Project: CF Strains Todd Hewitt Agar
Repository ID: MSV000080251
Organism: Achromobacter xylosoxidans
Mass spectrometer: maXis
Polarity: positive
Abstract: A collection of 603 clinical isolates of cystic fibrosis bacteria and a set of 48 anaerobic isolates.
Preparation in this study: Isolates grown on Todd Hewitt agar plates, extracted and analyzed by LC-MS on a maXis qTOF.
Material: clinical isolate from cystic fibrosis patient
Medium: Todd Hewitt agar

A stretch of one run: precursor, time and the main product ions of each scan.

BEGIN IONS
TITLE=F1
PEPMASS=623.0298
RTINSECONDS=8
248.9883 52
274.9392 52
290.9210 74
336.9417 43
393.9797 28
475.9831 48
477.9861 64
488.9891 42
498.4860 39
540.0101 80
541.0123 46
557.8315 47
623.0337 100
END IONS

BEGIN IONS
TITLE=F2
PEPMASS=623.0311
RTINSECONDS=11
268.9846 35
311.9471 38
329.9630 74
331.9557 50
333.9416 43
344.8605 45
351.9608 32
353.9644 60
354.9277 44
393.9736 36
413.9721 67
435.8415 45
477.9806 31
496.0174 53
540.0051 89
558.0192 43
576.3461 50
620.7224 46
623.0315 100
END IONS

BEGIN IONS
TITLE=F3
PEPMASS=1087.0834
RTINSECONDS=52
103.0524 7
133.1011 7
166.0832 13
167.0902 6
388.1449 4
661.7482 8
688.1535 7
803.3517 7
922.0103 100
923.0078 24
924.0189 8
END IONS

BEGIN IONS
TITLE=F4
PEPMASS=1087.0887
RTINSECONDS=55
94.0962 10
120.0813 7
166.0168 8
166.0861 17
188.0699 11
220.1304 8
487.1597 7
491.6523 8
516.1785 7
543.2343 11
555.2657 5
645.7025 9
922.0108 100
923.0092 38
924.0206 9
END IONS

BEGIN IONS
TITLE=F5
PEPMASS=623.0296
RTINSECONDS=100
95.9643 39
120.9940 37
144.0652 38
156.0933 37
185.9483 42
212.9113 45
213.0448 43
240.0948 39
251.1102 44
274.9327 49
289.9759 36
301.1165 37
331.9535 46
362.9935 39
363.0389 41
371.0443 53
372.1327 39
373.9565 46
438.2640 39
455.9875 45
466.2345 39
477.9831 50
495.2470 38
540.0006 100
547.1315 37
558.0046 39
602.0099 40
623.0317 52
END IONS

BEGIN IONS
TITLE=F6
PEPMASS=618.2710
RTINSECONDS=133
144.0796 34
151.0532 44
156.0735 38
167.0277 37
185.0549 31
215.1373 34
217.0812 33
226.0719 33
231.0910 33
241.0816 38
243.1114 36
243.1913 32
245.0737 73
246.0767 37
257.0740 48
260.0919 32
261.1128 100
267.1212 32
271.9350 37
279.0985 41
280.9980 42
337.0348 41
358.1514 32
358.1796 36
413.9743 52
417.0490 49
478.0006 33
582.2455 33
END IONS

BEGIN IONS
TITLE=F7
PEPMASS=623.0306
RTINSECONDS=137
148.0557 25
205.0919 26
230.1130 28
233.1354 35
244.9740 29
250.9057 24
259.1180 24
274.9296 24
283.0846 26
318.1541 23
366.1783 28
390.0765 25
393.9709 40
407.1420 25
415.9901 24
416.1361 25
418.1444 23
439.4929 38
441.1698 30
455.9834 32
457.9766 31
465.1108 24
468.0436 37
479.0356 23
503.0953 26
540.0229 66
560.0222 24
623.0378 100
END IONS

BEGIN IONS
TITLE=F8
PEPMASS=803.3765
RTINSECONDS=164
129.1015 6
170.1299 5
187.1063 5
203.1024 7
213.1218 7
231.8620 5
235.0924 12
240.1330 8
244.1283 18
258.1455 8
327.1714 6
332.1473 19
333.1431 5
355.1583 11
356.1428 6
373.1724 12
374.1831 5
426.2388 7
431.2076 8
432.2206 6
444.2434 12
454.2282 7
455.2116 8
469.1859 6
472.2393 39
473.2428 10
656.3365 6
803.3799 100
END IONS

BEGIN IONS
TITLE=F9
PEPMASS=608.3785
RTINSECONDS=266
118.0814 29
171.1491 29
185.1629 92
187.1757 23
199.1064 64
199.1463 52
201.1240 22
213.1560 25
227.1029 35
229.1509 42
244.1408 22
245.1137 87
251.1336 27
259.1529 24
287.1509 24
298.2158 43
326.2112 24
337.1552 22
344.1822 84
345.1776 32
369.7246 22
383.2277 24
389.1426 23
441.2451 33
463.7655 22
496.2596 26
546.6483 23
583.3239 100
END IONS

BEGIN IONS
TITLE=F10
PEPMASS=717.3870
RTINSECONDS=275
130.1477 11
155.1212 12
160.9537 10
200.1399 14
228.1306 13
228.1538 10
244.1307 13
245.1119 100
246.1177 16
294.1783 11
296.1924 14
311.1367 13
316.1416 11
331.1517 14
344.1855 22
360.1868 16
369.2123 16
381.2092 15
409.2071 31
455.2617 15
480.2819 12
486.7366 11
508.2756 32
509.2663 19
583.3259 32
584.3370 17
607.3421 30
608.3391 28
END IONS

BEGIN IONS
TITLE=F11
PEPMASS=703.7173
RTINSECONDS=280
70.8884 11
130.0502 11
200.1387 35
226.1584 13
228.1346 25
244.1280 11
245.1116 100
246.1144 16
253.1493 10
279.1680 13
280.2086 10
342.1927 10
383.2278 10
404.7425 10
412.2478 13
445.9045 10
473.2771 29
481.7541 11
502.8140 11
516.7985 22
517.2881 10
583.3303 19
584.3015 15
638.3505 12
682.3826 10
688.3121 10
700.4308 10
701.3422 12
END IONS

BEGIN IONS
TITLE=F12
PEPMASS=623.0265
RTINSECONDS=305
134.0938 52
155.0990 61
157.1009 56
182.0895 38
237.1408 41
238.0601 40
266.9165 36
308.9108 38
321.9737 47
342.1855 40
350.0891 36
359.1638 38
389.3505 38
391.1688 39
392.1838 37
413.9612 35
426.9765 35
452.1857 38
458.8214 41
470.9813 36
473.4998 37
475.7343 54
492.0274 35
495.3977 37
534.6536 39
540.0104 96
564.9348 37
623.0237 100
END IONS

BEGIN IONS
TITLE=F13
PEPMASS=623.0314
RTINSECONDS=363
130.0866 67
193.1186 78
199.1655 86
227.1014 79
234.9938 69
245.1329 82
276.8713 64
316.9498 79
329.9559 89
339.2099 75
353.9421 78
373.0886 81
391.9833 100
393.9597 65
402.2433 85
413.9979 88
424.8393 86
440.7484 85
452.5539 68
457.9789 62
476.0514 65
486.3208 65
509.0927 72
540.0187 93
589.1207 64
602.0252 74
620.1780 65
623.0298 88
END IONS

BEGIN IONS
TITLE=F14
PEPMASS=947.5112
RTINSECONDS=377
135.0094 9
185.0605 8
202.7614 7
355.9610 8
417.9959 7
431.2190 8
432.2041 8
435.1811 9
445.4773 6
447.1926 8
451.1635 9
451.7594 7
452.2955 7
474.2574 24
483.9434 8
495.3340 10
496.2408 100
496.3084 8
496.3349 7
497.2427 24
498.2451 13
513.2278 7
574.1772 7
850.4756 8
903.3985 7
934.3530 6
944.1190 7
944.9988 7
END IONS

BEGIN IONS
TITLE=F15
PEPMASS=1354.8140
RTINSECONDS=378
235.7531 6
248.9917 8
249.1360 5
282.8907 6
312.2601 5
335.8388 6
338.2732 7
383.2749 7
384.8527 8
413.2983 6
448.9704 6
452.2070 6
452.2766 100
453.2866 25
454.2777 16
455.9092 7
474.2594 11
474.3192 6
475.2491 7
490.2213 8
496.2433 6
513.3355 6
663.3813 5
709.3043 6
903.5373 22
904.5479 30
905.4244 6
905.5692 12
END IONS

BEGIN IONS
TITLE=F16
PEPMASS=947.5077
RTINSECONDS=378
102.0701 12
176.0617 11
280.2588 14
303.8724 12
306.7519 13
357.2070 9
366.2811 11
431.2152 24
435.0160 13
435.1902 22
437.1951 9
452.2827 22
453.2757 11
474.2627 29
475.2696 18
495.7518 10
496.1724 9
496.2403 100
497.2461 27
498.2466 13
499.2147 11
499.2642 10
571.1844 12
717.2202 11
732.0754 10
838.4303 14
839.4131 12
882.4490 9
END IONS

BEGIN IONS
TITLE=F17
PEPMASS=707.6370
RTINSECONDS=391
127.0483 17
173.8898 17
229.0710 15
268.8201 13
290.3284 15
296.1016 13
305.9414 12
334.7289 19
343.3304 13
363.2971 15
365.3110 100
365.3760 28
366.2631 14
366.3135 29
367.2466 13
370.9951 15
407.0421 13
426.2665 18
427.9140 13
461.2052 14
477.6534 14
504.2824 16
521.2209 15
571.3605 13
585.1180 13
600.1782 13
611.2745 14
641.1249 13
END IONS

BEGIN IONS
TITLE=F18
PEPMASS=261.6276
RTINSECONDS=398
109.0168 46
117.0683 49
130.0752 50
131.0200 52
136.9495 55
147.0680 49
149.0126 42
154.9405 51
155.0148 36
160.0296 35
175.0601 100
176.0695 61
187.1158 50
189.0788 79
202.0767 41
205.0804 48
210.9319 49
213.9569 37
224.0439 37
228.9774 44
244.1190 42
END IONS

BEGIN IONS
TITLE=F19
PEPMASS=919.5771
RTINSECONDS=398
152.9058 24
198.0530 25
203.0613 27
219.1699 20
244.1283 29
260.1364 21
285.2090 21
313.2748 92
325.2764 35
357.9323 22
436.2812 25
448.2934 36
452.2827 30
453.2006 21
454.2924 75
466.2905 100
467.2943 49
476.2808 21
498.1223 29
498.2510 20
510.2608 29
537.2214 24
576.0499 24
583.1617 21
718.3861 21
789.9982 22
825.3113 22
912.0396 26
END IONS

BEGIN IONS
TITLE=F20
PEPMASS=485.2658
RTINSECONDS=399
98.9828 7
120.9641 13
140.0670 6
145.9967 10
190.9531 8
193.1267 6
209.1917 7
228.9877 9
273.0473 7
288.0765 7
313.3252 7
322.3803 6
325.2721 11
327.2061 7
341.6597 6
371.1530 9
373.1496 6
376.8221 6
379.0636 7
385.2542 6
407.8882 7
428.2301 6
436.4681 6
442.2475 7
445.2310 100
446.2332 10
447.2531 8
483.2257 6
END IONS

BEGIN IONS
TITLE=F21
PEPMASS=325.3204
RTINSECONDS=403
68.0635 8
100.0219 8
111.9884 9
139.0630 6
141.1034 7
142.1059 6
149.1001 6
165.0553 6
171.0155 5
171.1169 6
185.0225 7
194.9184 5
197.1646 6
198.1036 6
202.1108 10
220.0215 8
232.1104 9
244.1254 9
245.1048 7
256.2556 5
281.8853 7
283.1583 7
291.2809 7
297.3033 6
307.3128 7
310.3091 21
323.3522 7
325.3172 100
END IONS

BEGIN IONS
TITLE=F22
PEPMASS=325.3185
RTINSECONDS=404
93.0732 10
105.0702 14
136.9355 13
137.0960 15
141.9992 10
149.0126 9
150.0677 8
170.9789 11
174.1046 10
177.9605 10
183.1425 11
185.0251 10
185.1035 10
202.1049 22
211.1225 10
211.1774 9
213.0564 9
225.1491 13
237.8576 6
253.2696 13
254.1863 7
278.2852 6
296.2878 11
297.2928 8
308.1808 14
310.3254 9
322.7302 12
325.3187 100
END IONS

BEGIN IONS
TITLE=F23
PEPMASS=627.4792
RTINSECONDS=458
130.0846 11
151.0023 9
155.0945 10
155.9423 13
180.9570 9
227.1258 13
231.1340 8
238.9541 8
277.1730 12
314.8199 10
323.2064 12
323.2488 9
324.2530 10
325.1857 8
325.2341 100
326.2376 15
326.7901 7
327.2323 8
328.7444 7
339.2838 10
339.6721 7
353.1728 8
356.0703 8
359.2073 7
553.3726 9
591.5175 9
624.3527 9
625.3734 12
END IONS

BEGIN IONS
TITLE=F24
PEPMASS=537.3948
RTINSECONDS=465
80.9498 15
102.0933 16
104.1412 10
121.9272 11
123.1179 10
136.0740 18
165.0784 10
170.0188 12
198.1205 13
271.2047 11
282.3028 12
283.2623 41
295.2642 10
303.0657 10
329.1693 10
332.0827 10
335.1800 10
337.1008 13
340.3174 100
341.3237 34
365.1295 11
366.3474 20
389.1744 11
423.3043 10
473.1024 15
534.2819 12
535.1093 13
537.3914 13
END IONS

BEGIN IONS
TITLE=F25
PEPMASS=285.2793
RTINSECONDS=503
146.0768 11
147.0674 32
155.0771 8
162.0532 14
165.9814 10
168.0805 13
170.0890 16
174.0211 12
175.0614 100
176.0699 16
176.8727 7
186.0535 49
187.0632 27
188.0713 17
189.0788 11
190.0810 9
194.1479 13
198.0955 14
201.0752 14
202.0870 11
214.0825 9
216.1000 9
226.1292 14
END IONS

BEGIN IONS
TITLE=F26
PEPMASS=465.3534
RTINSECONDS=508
86.0996 11
102.0937 13
135.0069 10
136.0050 12
163.0717 14
166.9814 10
177.1156 8
184.9494 11
198.9661 15
217.7801 14
225.0388 7
254.2401 9
269.8637 8
299.1123 9
300.0551 10
311.2867 19
328.3110 11
349.1746 13
353.2390 9
356.0730 9
368.3486 29
375.3494 11
419.1788 8
433.9591 10
447.2196 9
462.3751 10
463.2860 10
465.3505 100
END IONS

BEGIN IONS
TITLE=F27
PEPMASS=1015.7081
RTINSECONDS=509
235.1551 7
237.9404 9
308.1635 9
318.7819 6
353.2129 7
353.2650 7
353.8633 6
358.1429 6
476.1507 7
485.3694 6
519.2751 7
535.2236 7
551.5206 8
555.6600 7
568.1332 6
568.4791 6
574.3145 10
589.1780 8
611.9079 8
616.9735 7
625.3268 6
685.4326 100
686.3130 8
686.3716 6
686.4426 48
686.9684 7
687.4368 24
690.8004 7
END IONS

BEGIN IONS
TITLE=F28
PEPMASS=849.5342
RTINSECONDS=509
184.0757 9
184.0961 7
204.1278 5
225.1223 6
239.2393 6
254.0516 6
259.1626 6
299.2532 6
313.2760 6
350.2522 6
353.2611 14
354.2696 9
355.3719 6
360.2151 6
367.2060 5
380.4001 8
405.2627 6
412.1349 5
515.1573 6
517.5189 6
519.2585 100
519.3521 7
520.2628 37
521.1386 6
523.3464 8
538.6184 5
551.5000 8
635.4188 5
END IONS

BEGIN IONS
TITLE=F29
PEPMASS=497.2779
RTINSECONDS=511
130.9999 15
135.0026 9
184.0695 12
243.0306 12
247.8110 10
253.0554 13
256.2719 13
276.1181 9
290.1391 11
309.1141 9
310.2791 10
314.1852 10
329.1264 8
337.2180 8
349.1568 9
353.2612 22
365.1793 9
388.2420 11
399.8712 9
406.2849 9
441.2095 31
441.7972 9
442.2117 23
472.3033 18
494.5703 10
495.3279 8
495.5652 14
497.2755 100
END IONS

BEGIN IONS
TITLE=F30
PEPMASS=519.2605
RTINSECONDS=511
133.0946 10
140.0919 7
147.0105 10
150.1362 6
157.0838 7
177.0922 6
190.9701 7
217.8657 8
234.1416 7
249.8273 6
251.0492 11
292.1166 7
307.1704 8
313.1993 7
331.2359 9
346.1952 7
353.2185 7
354.2681 7
363.1716 23
378.0241 7
386.8371 11
419.2328 7
475.2804 8
486.1899 10
503.3460 16
516.3557 9
517.3610 14
519.2588 100
END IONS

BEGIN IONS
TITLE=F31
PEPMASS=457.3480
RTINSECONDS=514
125.0931 11
135.0009 12
137.1313 10
140.9615 9
154.0711 10
155.0597 12
185.8972 9
211.2039 15
223.0872 13
252.0157 15
277.2191 10
293.8178 18
314.2697 8
327.1385 9
339.1444 8
340.3174 10
344.3260 15
354.2343 11
357.1474 18
363.0814 9
369.2171 15
381.2932 12
390.8549 9
411.1234 8
411.2645 10
413.2504 10
440.3192 13
457.3513 100
END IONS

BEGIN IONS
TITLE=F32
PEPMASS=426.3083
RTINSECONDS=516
84.0822 80
95.0884 45
99.0581 48
100.1234 36
109.1063 53
139.0749 47
147.1165 36
149.1319 38
155.0101 56
161.1332 42
176.0658 42
185.8945 47
186.1059 40
188.9179 41
202.1053 38
226.1739 37
266.0816 37
277.2119 45
280.1893 47
288.2661 36
301.1121 100
301.1723 38
304.2298 38
325.3324 64
327.2859 59
341.2930 53
353.2658 42
382.3458 37
END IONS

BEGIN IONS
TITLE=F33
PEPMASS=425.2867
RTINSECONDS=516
84.0808 5
85.0810 5
95.0883 5
98.1068 4
109.1033 5
113.0619 5
123.1089 4
172.1224 4
204.1198 4
206.2327 3
222.1797 4
266.0765 3
289.2695 3
299.2505 6
301.1208 4
302.1185 6
304.8752 3
311.2954 3
324.3293 4
327.2862 3
328.1281 5
328.2866 4
340.2914 3
345.1898 3
374.3419 5
411.2566 3
414.2574 3
425.2857 100
END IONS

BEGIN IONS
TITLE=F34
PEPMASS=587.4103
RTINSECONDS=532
110.1012 12
117.0793 12
135.0789 14
161.0577 10
173.1228 11
174.1286 10
207.1015 13
216.1397 13
216.1848 10
225.1826 14
234.1447 25
236.1322 10
260.1339 12
280.1584 11
284.2705 12
296.1533 10
298.1580 11
315.1691 12
331.1853 11
381.9108 11
421.2531 28
443.3279 10
470.3413 13
478.2494 10
482.1526 12
585.3857 15
585.4410 11
587.4147 100
END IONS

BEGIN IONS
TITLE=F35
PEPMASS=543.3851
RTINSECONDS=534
135.1180 11
150.0728 9
157.1110 8
160.0826 9
163.0440 10
165.0146 12
173.0833 10
174.0707 11
191.1787 10
213.1438 10
215.1306 11
225.0779 12
256.2574 11
266.1800 7
311.3091 7
340.3203 7
341.1900 7
347.1794 7
367.1989 12
370.2221 8
371.1598 15
411.3610 8
447.0100 9
527.1469 8
540.3627 24
541.3539 8
541.5389 8
543.3849 100
END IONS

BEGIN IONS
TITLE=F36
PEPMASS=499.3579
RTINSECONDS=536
87.0506 9
142.1181 7
179.1165 10
184.8985 7
188.0747 7
193.8766 8
223.1082 9
223.8720 10
225.1259 9
234.1174 8
242.2720 7
257.2244 7
259.1697 9
284.2739 9
293.1097 8
293.3582 8
299.0891 8
312.9814 7
335.2213 15
357.1582 9
367.2261 9
387.2336 8
412.3258 8
451.0293 8
457.2673 9
482.3885 8
497.7778 9
499.3576 100
END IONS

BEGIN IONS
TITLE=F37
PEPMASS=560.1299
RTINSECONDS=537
177.0870 16
184.8841 10
201.0471 12
223.1290 10
227.0689 12
228.0645 11
233.0753 23
277.1332 12
279.0859 15
293.2050 11
294.3362 15
301.2120 100
302.2122 40
303.2115 11
321.2330 12
344.9721 15
366.1678 13
385.1734 12
393.1380 11
418.2566 11
419.1312 11
431.2273 11
442.3073 13
462.2823 11
476.3299 13
507.2205 13
543.4705 13
560.1243 15
END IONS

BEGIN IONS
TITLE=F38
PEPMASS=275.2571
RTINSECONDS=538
121.1057 13
127.9059 8
128.0471 14
130.0688 12
138.0735 9
147.0678 23
148.0731 12
160.0728 12
161.0931 13
171.0627 14
174.0586 12
175.0617 100
176.0658 22
178.0964 13
184.1102 12
186.0601 8
188.0684 19
202.0873 24
203.0846 8
213.1529 8
216.0972 15
230.1147 13
231.1189 13
233.1482 10
244.1322 8
245.1303 17
256.2562 7
273.1561 11
END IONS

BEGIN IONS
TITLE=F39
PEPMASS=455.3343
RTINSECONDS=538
102.0563 6
109.0670 7
113.0029 6
121.1035 9
139.0727 9
147.1167 9
151.1514 10
158.9932 7
173.1517 7
190.1059 10
195.1409 8
207.2132 6
227.2008 7
236.9640 6
239.1628 6
242.2350 7
267.1577 6
271.0906 6
278.1569 7
301.2072 9
335.3445 6
335.7668 8
353.2327 9
388.3520 6
432.2973 8
452.4914 8
453.2021 10
455.3335 100
END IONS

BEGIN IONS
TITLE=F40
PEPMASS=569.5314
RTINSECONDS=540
56.0377 11
109.1015 12
109.1168 13
117.0751 16
123.1112 10
131.0682 11
145.1054 14
147.1094 10
149.0835 13
149.1004 11
182.0899 11
209.1636 14
227.2339 12
228.1306 11
235.1283 12
237.1414 12
242.8448 10
261.2252 13
283.2777 10
315.1833 11
317.2470 15
318.2506 12
332.3043 12
335.2060 14
533.4054 12
554.5095 14
567.2728 11
569.5269 100
END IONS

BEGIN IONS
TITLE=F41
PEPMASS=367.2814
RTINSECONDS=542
83.0524 27
93.0715 30
108.0066 25
132.1058 26
147.1190 26
183.1860 32
185.0986 31
185.8865 23
226.2159 23
266.8035 40
319.1875 27
324.3246 100
335.2314 27
349.3427 30
362.7787 32
365.2858 25
367.2832 28
END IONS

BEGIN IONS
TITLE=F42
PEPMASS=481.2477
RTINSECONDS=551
131.0818 7
159.0808 10
172.0546 8
195.0964 7
214.1348 9
253.0361 9
253.0678 8
266.1025 10
275.0795 12
277.0636 8
285.0352 7
303.2425 10
314.1605 11
323.2562 8
328.1642 7
334.2711 8
365.1830 8
371.2061 11
391.2049 8
398.7708 9
405.7761 10
425.1837 29
426.1685 9
426.2383 9
458.3710 8
468.9825 8
479.3223 9
481.2469 100
END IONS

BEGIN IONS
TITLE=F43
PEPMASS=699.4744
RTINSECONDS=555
117.0925 18
118.0880 27
129.9099 30
157.0985 22
169.1903 21
175.1328 52
186.1248 50
203.0673 19
221.1909 19
273.1758 24
274.1920 20
286.8434 21
291.2098 21
293.2182 21
298.2778 19
302.2081 24
337.1045 37
358.2939 21
373.2808 20
509.4409 24
577.5164 25
632.5316 19
636.4925 24
680.4586 21
686.4559 21
697.3060 19
697.6682 21
699.4678 100
END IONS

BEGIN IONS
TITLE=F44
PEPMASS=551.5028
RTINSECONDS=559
100.1116 69
113.1381 58
166.1326 41
184.8904 55
207.1386 50
229.1615 49
236.1780 45
251.0889 46
255.0482 43
264.1378 45
293.2015 54
297.3279 44
298.3503 100
310.1671 49
311.2990 54
324.3222 41
331.1636 41
362.2222 52
375.3195 44
421.3235 48
433.3144 55
447.3636 45
469.0128 48
534.3469 44
534.5996 43
539.3305 51
549.3440 82
549.4931 49
END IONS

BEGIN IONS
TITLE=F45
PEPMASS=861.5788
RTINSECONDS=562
117.0966 14
133.0833 14
134.0919 12
151.0756 13
184.0751 11
186.1333 13
197.0506 16
197.1120 22
199.0902 11
199.1300 100
200.1331 27
201.1064 12
201.1318 11
205.1209 17
244.1260 11
310.8294 11
319.2267 10
329.1555 12
437.7787 14
524.9639 10
605.0056 10
675.6663 10
685.4388 52
686.4335 21
687.4639 15
785.2586 12
815.4467 10
842.4090 11
END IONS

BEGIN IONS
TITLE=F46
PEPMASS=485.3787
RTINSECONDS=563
83.0506 10
87.0465 4
143.0794 11
158.9655 10
163.1178 11
177.1346 6
185.8864 5
191.1460 11
195.2102 9
204.9813 9
225.2124 12
237.1720 15
239.2276 8
364.1771 12
370.2722 8
444.7689 10
485.3800 100
END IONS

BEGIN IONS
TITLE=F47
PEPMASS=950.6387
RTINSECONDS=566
87.0449 5
177.1053 5
184.0748 6
184.8848 6
192.8729 5
199.1656 5
215.0082 6
225.1048 6
248.1614 5
283.1485 5
286.1793 42
287.1803 10
288.1917 100
288.2361 12
288.8434 7
289.1974 25
290.1765 7
293.1297 5
293.1734 6
426.8004 5
467.1973 6
510.3766 5
547.3976 5
621.8974 5
685.4303 18
782.5801 5
866.2767 6
908.2988 6
END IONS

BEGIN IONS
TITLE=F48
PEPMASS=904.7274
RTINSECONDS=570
58.0070 15
117.0921 17
135.0048 18
162.0770 16
198.1121 15
223.1168 13
241.1041 37
241.1781 21
242.1749 21
242.2844 100
243.1195 29
243.2871 19
244.1712 25
245.0996 15
285.1289 13
296.9507 13
575.5010 15
575.5452 15
576.8766 14
607.3809 15
625.4222 15
663.4566 18
664.2015 12
685.4141 15
686.4352 13
740.4998 14
760.4880 14
762.4949 16
END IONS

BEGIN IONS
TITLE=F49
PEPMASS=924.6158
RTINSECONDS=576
258.1479 5
260.1637 100
261.1659 23
922.0067 12
923.0060 7
END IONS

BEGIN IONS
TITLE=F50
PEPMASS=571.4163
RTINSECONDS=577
102.0682 10
111.1151 7
113.0661 6
115.0868 9
133.0326 7
133.0876 7
135.1180 6
168.1112 8
182.0784 7
210.0699 8
269.1266 7
274.9266 6
306.2788 9
323.2777 7
324.2646 6
369.2283 8
370.3828 6
376.2826 7
377.2125 7
381.0911 7
388.0849 6
389.2607 6
403.1770 8
413.8970 10
507.2645 8
541.3817 7
569.4805 6
571.4174 100
END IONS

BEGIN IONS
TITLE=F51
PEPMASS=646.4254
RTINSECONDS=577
117.0954 9
123.1198 11
129.0684 11
130.1592 10
160.1053 18
197.0782 11
207.1396 10
234.1511 17
259.2270 9
262.1414 11
280.1561 25
334.2999 9
383.1973 10
385.1729 9
391.2036 9
392.2136 11
403.2061 11
472.2667 12
474.2952 16
515.3385 18
534.3076 14
546.5420 9
586.4106 9
587.3962 20
613.3406 10
642.9097 23
643.5383 9
646.4274 100
END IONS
